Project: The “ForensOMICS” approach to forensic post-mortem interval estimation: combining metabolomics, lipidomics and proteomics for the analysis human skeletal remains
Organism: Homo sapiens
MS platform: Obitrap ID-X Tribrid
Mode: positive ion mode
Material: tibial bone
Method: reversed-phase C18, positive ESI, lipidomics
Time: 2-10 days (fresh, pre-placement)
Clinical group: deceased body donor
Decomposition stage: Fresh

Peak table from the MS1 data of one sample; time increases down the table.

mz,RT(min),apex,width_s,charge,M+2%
408.3703,1.94,1.1e6,7,1,-
836.5926,1.94,7.3e5,7,-,-
646.4728,1.94,6.8e5,6,-,-
595.3733,1.96,2.5e6,6,2,-
452.3965,1.96,1.1e6,7,1,-
1129.6887,1.97,9.5e5,6,1,-
551.3472,1.98,2.2e6,5,2,-
573.3600,1.98,2.1e6,6,2,-
1084.6591,1.98,1.8e6,7,1,23
704.5137,1.98,1.1e6,25,1,-
628.3864,2.01,3.2e6,6,1,11
358.2968,2.01,3.2e6,9,1,-
1040.6327,2.01,2.6e6,6,1,20
529.3341,2.01,1.3e6,5,2,-
524.3632,2.01,5.1e5,6,2,-
412.3231,2.03,8.2e5,6,1,-
942.6392,2.05,5.6e5,7,-,-
584.3600,2.06,2.0e6,5,1,-
414.3234,2.06,9.6e5,9,1,-
898.6118,2.06,9.2e5,6,1,24
351.2546,2.06,5.7e5,8,-,-
854.5857,2.07,1.8e6,6,1,13
540.3336,2.07,1.2e6,5,-,-
616.4623,2.07,9.4e5,12,1,-
766.5332,2.10,3.0e6,5,1,-
810.5593,2.10,2.4e6,5,1,12
416.3390,2.10,2.0e6,7,1,-
572.4372,2.10,9.1e5,8,-,-
528.4114,2.10,8.2e5,7,1,-
422.3860,2.10,7.9e5,6,-,-
496.3078,2.10,7.8e5,3,1,-
395.2786,2.10,7.3e5,7,-,-
353.2702,2.11,1.7e6,9,1,-
418.3547,2.11,8.3e5,12,1,-
836.0895,2.11,8.2e5,15,-,-
858.1029,2.11,6.7e5,7,-,-
355.2856,2.11,6.3e5,6,-,-
532.3868,2.11,5.2e5,10,-,-
507.3701,2.11,5.2e5,8,-,-
393.2632,2.14,8.8e5,7,1,-
732.4492,2.15,3.4e6,5,1,16
371.3288,2.15,9.3e5,6,1,-
484.3860,2.15,7.0e5,8,1,-
992.7470,2.15,6.9e5,2,-,-
614.4501,2.15,5.1e5,7,-,-
498.4019,2.16,6.0e5,7,1,-
688.4228,2.19,2.0e6,5,1,12
494.3261,2.19,1.0e6,6,-,-
440.3600,2.19,6.3e5,9,-,-
614.4855,2.20,3.5e6,7,1,11
820.6011,2.20,9.3e5,5,1,-
770.5514,2.20,7.4e5,6,-,-
557.4469,2.20,7.0e5,7,-,-
521.3450,2.20,6.6e5,6,-,-
864.6268,2.20,6.4e5,6,1,-
880.1156,2.20,6.4e5,9,-,-
526.3966,2.20,6.2e5,6,-,-
703.4763,2.20,6.0e5,9,-,-
628.4655,2.20,5.6e5,11,-,-
425.2166,2.21,1.4e6,5,1,-
361.2236,2.22,5.3e5,5,-,-
520.3412,2.23,2.7e6,6,-,-
672.5278,2.23,1.7e6,7,-,-
644.3966,2.23,1.5e6,5,1,-
414.1848,2.23,1.5e6,5,-,-
369.1269,2.23,1.4e6,5,1,-
776.5749,2.23,1.3e6,5,1,-
705.4925,2.23,6.1e5,9,-,-
546.4017,2.26,2.8e6,6,1,-
688.5224,2.26,1.6e6,11,-,-
732.5488,2.26,1.5e6,9,1,-
600.3700,2.26,6.4e5,5,1,-
673.5310,2.26,6.2e5,7,-,-
502.3757,2.29,2.3e6,3,1,-
730.5704,2.29,1.3e6,5,1,-
535.4018,2.29,1.0e6,17,-,-
418.3545,2.29,9.5e5,5,1,-
689.5263,2.29,6.6e5,9,-,-
395.2786,2.29,6.1e5,5,1,-
627.1037,2.29,5.8e5,6,3,-
612.7625,2.29,5.5e5,8,-,-
700.5364,2.31,5.6e5,7,-,-
458.3496,2.34,1.2e6,6,1,-
597.7526,2.34,8.1e5,6,3,-
502.3403,2.34,7.2e5,5,1,-
600.4697,2.35,2.6e6,6,1,6
502.3182,2.35,2.4e6,4,1,-
556.4433,2.35,2.2e6,9,1,-
644.4961,2.35,2.2e6,6,1,-
788.6111,2.35,1.3e6,5,1,-
865.5977,2.35,1.0e6,3,2,-
846.6526,2.35,9.1e5,3,1,-
508.1901,2.35,8.2e5,4,1,28
887.6117,2.35,8.0e5,3,2,-
507.2733,2.35,7.5e5,4,1,-
463.1325,2.35,5.2e5,4,1,30
843.5852,2.36,1.0e6,8,2,-
583.0770,2.36,9.5e5,5,3,-
563.4044,2.36,5.5e5,6,-,-
568.4019,2.37,8.5e5,8,-,-
518.3232,2.40,2.6e6,6,1,-
568.7363,2.40,8.9e5,8,-,-
583.7459,2.40,6.1e5,7,-,-
844.5881,2.40,5.8e5,8,-,-
580.2935,2.40,5.3e5,6,-,-
539.0511,2.42,1.2e6,8,3,-
553.7265,2.42,1.1e6,7,3,-
821.5720,2.44,1.9e6,6,2,-
496.3852,2.44,8.7e5,8,-,-
399.3599,2.44,6.9e5,5,1,-
703.5427,2.44,6.4e5,7,-,-
799.5593,2.44,3.2e6,5,2,-
512.4173,2.44,3.0e6,7,1,5
524.7104,2.44,1.2e6,7,3,-
836.0894,2.44,9.0e5,6,-,-
904.6946,2.44,8.6e5,10,1,-
544.3390,2.44,7.6e5,5,1,-
468.3913,2.45,2.9e6,7,1,-
402.3596,2.45,1.9e6,5,1,-
509.7005,2.45,9.4e5,6,3,-
524.3776,2.45,5.7e5,6,-,-
352.3226,2.46,1.7e6,6,1,-
735.0251,2.46,7.1e5,6,-,-
712.5099,2.49,2.4e6,7,1,-
496.4226,2.49,1.3e6,9,1,-
360.3640,2.49,7.2e5,4,1,-
372.3491,2.49,5.4e5,4,-,-
480.3467,2.56,3.5e6,5,1,-
510.3572,2.56,2.9e6,5,1,3
658.5123,2.56,2.9e6,3,-,-
424.3652,2.56,2.0e6,10,1,-
408.3701,2.56,1.9e6,2,1,-
746.5647,2.56,1.8e6,2,-,-
710.5583,2.56,1.7e6,13,-,-
813.5753,2.56,1.7e6,2,-,-
411.1738,2.56,1.6e6,4,1,-
448.3651,2.56,1.5e6,3,1,-
527.4363,2.56,1.3e6,3,-,-
452.3965,2.56,1.3e6,2,1,-
420.3336,2.56,1.2e6,5,1,-
712.5732,2.56,1.2e6,7,1,-
363.3120,2.56,1.2e6,3,1,-
638.4729,2.56,1.1e6,3,-,-
510.4383,2.56,1.0e6,2,-,-
466.4120,2.56,1.0e6,2,1,-
380.3390,2.56,1.0e6,3,1,-
483.4104,2.56,1.0e6,3,-,-
378.3596,2.56,1.0e6,2,-,-
836.5894,2.56,9.2e5,2,-,-
713.0118,2.56,8.6e5,6,-,-
584.4750,2.56,8.4e5,2,-,-
628.5014,2.56,7.5e5,2,-,-
439.3842,2.56,7.3e5,2,-,-
594.4469,2.56,7.1e5,14,-,-
879.6130,2.56,6.8e5,2,-,-
726.5546,2.56,6.3e5,8,1,-
760.5807,2.56,6.1e5,2,-,-
506.3621,2.56,5.9e5,7,-,-
901.6283,2.56,5.0e5,2,2,-
356.3175,2.61,1.1e6,7,-,-
554.1774,2.62,7.6e5,5,1,33
582.2089,2.63,1.8e6,4,1,33
371.1032,2.63,9.1e5,5,1,23
711.5623,2.63,7.2e5,13,-,-
646.9725,2.63,7.1e5,10,-,-
967.6666,2.63,5.6e5,6,2,-
438.2998,2.63,5.2e5,6,1,-
518.3707,2.64,1.7e6,5,1,-
687.4827,2.64,1.1e6,7,1,-
364.3437,2.64,9.4e5,6,1,-
651.1235,2.64,8.2e5,6,3,-
510.4382,2.64,7.2e5,3,-,-
698.5221,2.64,6.7e5,10,-,-
1184.8480,2.67,1.8e6,4,1,22
1140.8222,2.68,2.2e6,3,1,24
923.6408,2.68,1.0e6,6,2,-
636.4481,2.68,9.8e5,5,3,-
945.6549,2.68,8.3e5,5,2,-
672.5284,2.68,5.9e5,6,-,-
621.7723,2.69,1.1e6,8,3,-
628.5014,2.69,8.3e5,6,1,-
879.6140,2.73,2.5e6,4,2,-
901.6279,2.73,2.2e6,3,2,-
1096.7955,2.73,2.0e6,6,1,19
702.5390,2.73,2.0e6,9,-,-
592.4216,2.73,1.9e6,5,3,-
607.0969,2.73,1.4e6,6,3,-
496.4229,2.73,1.1e6,3,-,-
708.5433,2.73,1.1e6,4,1,-
422.3861,2.73,9.3e5,8,-,-
1124.8268,2.73,7.3e5,4,-,-
516.3912,2.73,6.7e5,6,-,-
1080.8006,2.73,6.2e5,8,1,-
689.5266,2.73,5.4e5,3,-,-
1168.8524,2.73,5.4e5,5,1,-
544.4226,2.73,5.3e5,4,-,-
1052.7688,2.74,2.6e6,5,1,25
857.6012,2.74,2.4e6,8,2,-
577.7459,2.74,2.0e6,7,1,-
578.4151,2.74,1.1e6,8,-,-
584.4751,2.74,9.8e5,7,1,-
659.5163,2.74,8.6e5,7,-,-
549.9193,2.74,8.6e5,9,2,-
799.5603,2.74,8.2e5,3,-,-
554.4645,2.74,6.1e5,6,-,-
680.5118,2.74,5.6e5,13,-,-
428.3753,2.74,5.5e5,3,-,-
747.5692,2.74,5.4e5,5,-,-
859.1051,2.77,5.8e5,5,-,-
578.0804,2.78,2.0e6,7,-,-
563.0703,2.80,2.6e6,6,3,-
1008.7418,2.80,2.5e6,8,1,-
550.3885,2.80,1.8e6,5,1,-
546.3547,2.80,1.6e6,6,1,-
549.0640,2.80,1.4e6,6,-,-
540.4489,2.80,1.3e6,9,1,-
354.3382,2.80,8.3e5,5,1,-
427.3913,2.80,5.2e5,5,-,-
964.7163,2.83,2.9e6,5,1,22
548.3953,2.83,2.6e6,5,3,-
491.3761,2.83,2.3e6,6,2,-
358.3695,2.83,9.2e5,5,1,-
920.6898,2.84,2.0e6,7,1,15
533.7197,2.84,1.8e6,8,3,-
692.5480,2.84,5.9e5,8,-,-
700.5374,2.84,5.8e5,14,-,-
545.4547,2.84,5.1e5,8,1,-
430.3910,2.87,1.3e6,6,1,-
469.3628,2.87,1.2e6,7,2,-
519.7133,2.87,5.1e5,8,-,-
482.3263,2.88,7.4e5,7,-,-
400.3804,2.88,7.0e5,6,-,-
519.3788,2.89,9.1e5,8,-,-
528.4279,2.90,9.3e5,8,-,-
686.5573,2.90,7.1e5,11,-,-
519.0445,2.92,1.0e6,7,1,-
571.4657,2.92,9.7e5,15,1,-
504.3694,2.92,5.4e5,5,3,-
876.6636,2.93,2.7e6,5,1,-
832.6375,2.95,3.0e6,5,1,-
685.5456,2.95,9.1e5,11,-,-
713.5766,2.95,7.5e5,11,-,-
385.3809,2.95,6.7e5,6,-,-
902.1283,2.95,6.6e5,5,-,-
860.6684,2.95,6.4e5,7,-,-
701.5394,2.95,5.3e5,11,-,-
431.3861,2.96,2.1e6,5,1,-
727.5272,2.98,5.7e5,6,-,-
656.2282,2.99,1.0e6,5,-,-
508.3776,2.99,6.6e5,6,1,-
670.4905,2.99,5.9e5,14,-,-
628.1966,3.00,2.0e6,5,1,32
498.2787,3.00,1.4e6,7,1,-
657.2290,3.00,9.3e5,4,1,24
371.1031,3.00,8.2e5,4,1,-
453.2206,3.00,7.4e5,7,-,-
788.6113,3.03,1.8e6,6,1,-
872.6462,3.03,6.5e5,13,1,41
744.5854,3.05,1.7e6,6,1,-
367.3337,3.05,1.0e6,5,1,-
696.5074,3.05,5.9e5,10,1,-
584.4533,3.05,5.8e5,4,1,-
711.5612,3.05,5.2e5,19,-,-
510.3934,3.07,2.6e6,6,1,4
431.3859,3.10,1.6e6,6,-,-
610.4693,3.10,9.7e5,8,1,-
582.4379,3.10,5.5e5,5,-,-
558.4383,3.11,5.7e5,13,1,-
740.5329,3.12,6.6e5,16,1,-
898.6628,3.12,5.8e5,16,1,-
700.5593,3.13,1.5e6,5,1,-
495.3682,3.13,6.6e5,5,-,-
393.3495,3.13,6.3e5,6,-,-
530.4066,3.13,6.3e5,7,1,-
629.4718,3.13,5.4e5,7,2,-
546.4378,3.15,1.9e6,7,1,-
518.4067,3.15,1.9e6,7,1,-
523.3622,3.15,1.1e6,6,-,-
518.4430,3.15,9.2e5,6,1,-
455.3751,3.15,5.5e5,6,-,-
483.3707,3.18,7.9e5,6,1,-
1168.8523,3.19,3.1e6,6,1,31
572.4542,3.19,2.5e6,9,1,-
656.5332,3.19,1.4e6,5,1,-
549.3778,3.19,8.9e5,10,1,-
698.5939,3.19,8.4e5,7,1,-
521.3835,3.19,8.1e5,9,1,-
671.4901,3.19,7.2e5,17,-,-
617.5158,3.19,6.5e5,19,1,-
675.5204,3.19,6.3e5,16,1,-
886.6623,3.19,5.9e5,16,-,-
544.4225,3.20,3.4e6,9,1,-
544.4590,3.20,1.5e6,6,1,-
452.5209,3.20,9.0e5,6,-,-
754.5479,3.20,8.3e5,7,-,-
674.4857,3.20,6.8e5,5,-,-
481.3911,3.20,5.7e5,6,-,-
509.3854,3.23,1.2e6,7,-,-
585.4463,3.23,5.1e5,6,-,-
612.5067,3.26,1.3e6,5,-,-
516.4277,3.26,1.1e6,13,-,-
487.3628,3.26,7.9e5,3,-,-
575.4151,3.26,7.4e5,5,-,-
531.3885,3.26,6.9e5,2,-,-
654.4959,3.26,6.8e5,17,-,-
1129.7819,3.26,6.6e5,4,1,-
1001.7305,3.26,6.1e5,14,-,-
619.4420,3.26,6.1e5,8,-,-
561.3992,3.26,5.6e5,4,-,-
557.4470,3.26,5.5e5,15,-,-
879.6131,3.26,5.1e5,7,-,-
443.3371,3.26,5.1e5,9,-,-
665.4984,3.28,1.8e6,11,1,-
682.5275,3.28,1.1e6,16,1,-
1010.7505,3.28,1.0e6,19,-,-
728.5325,3.28,1.0e6,14,-,-
700.5010,3.28,7.8e5,6,-,-
1085.7556,3.28,7.7e5,6,-,-
680.5117,3.28,6.6e5,19,-,-
524.4329,3.28,6.4e5,5,-,-
850.6066,3.28,6.1e5,9,-,-
488.3953,3.28,5.6e5,9,1,-
1028.7610,3.28,5.4e5,16,-,-
1026.7465,3.28,5.3e5,20,1,-
912.6782,3.29,6.3e5,15,1,-
997.7752,3.29,5.4e5,9,1,-
716.5305,3.31,1.1e6,6,1,-
672.5042,3.31,7.1e5,8,-,-
660.5086,3.31,6.9e5,5,-,-
724.5379,3.31,5.4e5,18,-,-
607.0969,3.31,5.1e5,7,-,-
688.5011,3.32,2.0e6,6,-,-
1011.7547,3.32,5.3e5,22,-,-
1041.7297,3.33,7.7e5,6,1,-
782.5790,3.33,6.0e5,20,-,-
542.4433,3.34,1.2e6,12,-,-
742.5484,3.34,1.1e6,10,1,-
756.5637,3.34,5.8e5,19,-,-
938.6939,3.34,5.1e5,17,-,-
660.5431,3.36,3.2e6,11,1,-
688.5729,3.36,2.8e6,11,-,-
714.5531,3.36,1.1e6,10,1,-
714.5170,3.37,1.7e6,7,1,-
463.3803,3.37,8.2e5,7,-,-
568.4803,3.37,7.9e5,6,-,-
368.3178,3.37,6.5e5,5,-,-
896.6836,3.37,5.3e5,11,-,-
689.5772,3.39,1.3e6,11,-,-
552.4277,3.39,7.5e5,7,-,-
467.3751,3.40,6.6e5,9,-,-
997.6995,3.41,8.5e5,10,-,-
507.3676,3.42,5.8e5,10,-,-
696.5789,3.43,1.6e6,18,1,-
686.5222,3.43,1.4e6,11,-,-
502.4122,3.43,1.2e6,10,-,-
816.6215,3.43,6.1e5,8,1,-
530.4431,3.44,2.8e6,9,1,-
691.5138,3.44,1.9e6,14,1,14
633.5110,3.44,8.1e5,13,1,-
713.5772,3.44,7.9e5,18,-,-
582.4744,3.44,7.6e5,7,1,-
529.4311,3.44,7.6e5,10,-,-
708.5431,3.44,6.1e5,25,-,-
740.5692,3.44,5.3e5,16,-,-
533.4217,3.44,5.1e5,6,-,-
483.3784,3.45,3.1e6,5,2,-
493.3908,3.45,8.8e5,8,1,-
524.4538,3.45,7.4e5,5,1,-
672.4939,3.45,5.2e5,9,-,-
533.3834,3.46,7.2e5,10,-,-
528.4278,3.46,1.9e6,9,-,-
684.5427,3.47,1.6e6,19,-,-
712.5742,3.47,1.6e6,21,-,-
842.6366,3.47,8.5e5,15,1,-
1020.7717,3.47,8.3e5,20,-,-
687.5253,3.47,6.7e5,12,-,-
857.6021,3.47,6.7e5,5,1,-
728.5683,3.47,5.8e5,15,1,-
712.5380,3.48,8.7e5,13,-,-
730.2473,3.52,1.1e6,5,1,58
846.6295,3.52,5.2e5,13,-,-
702.2159,3.53,1.7e6,5,1,51
461.3654,3.53,7.0e5,9,-,-
684.5067,3.55,5.6e5,13,1,-
881.6551,3.56,5.2e5,35,-,-
858.6653,3.57,1.5e6,9,1,-
480.4279,3.57,5.5e5,6,-,-
672.5061,3.61,2.7e6,7,1,-
884.6834,3.61,1.6e6,9,1,-
642.5318,3.61,1.5e6,9,-,-
714.5527,3.61,8.2e5,12,-,-
698.5580,3.61,7.7e5,12,-,-
828.6584,3.61,7.6e5,9,-,-
672.5415,3.61,6.9e5,8,1,-
1018.7546,3.61,6.1e5,38,-,-
1021.7760,3.61,6.0e5,35,-,-
552.4280,3.61,6.0e5,5,-,-
607.4312,3.61,5.5e5,9,-,-
602.4450,3.61,5.1e5,20,-,-
772.5514,3.62,5.9e5,10,-,-
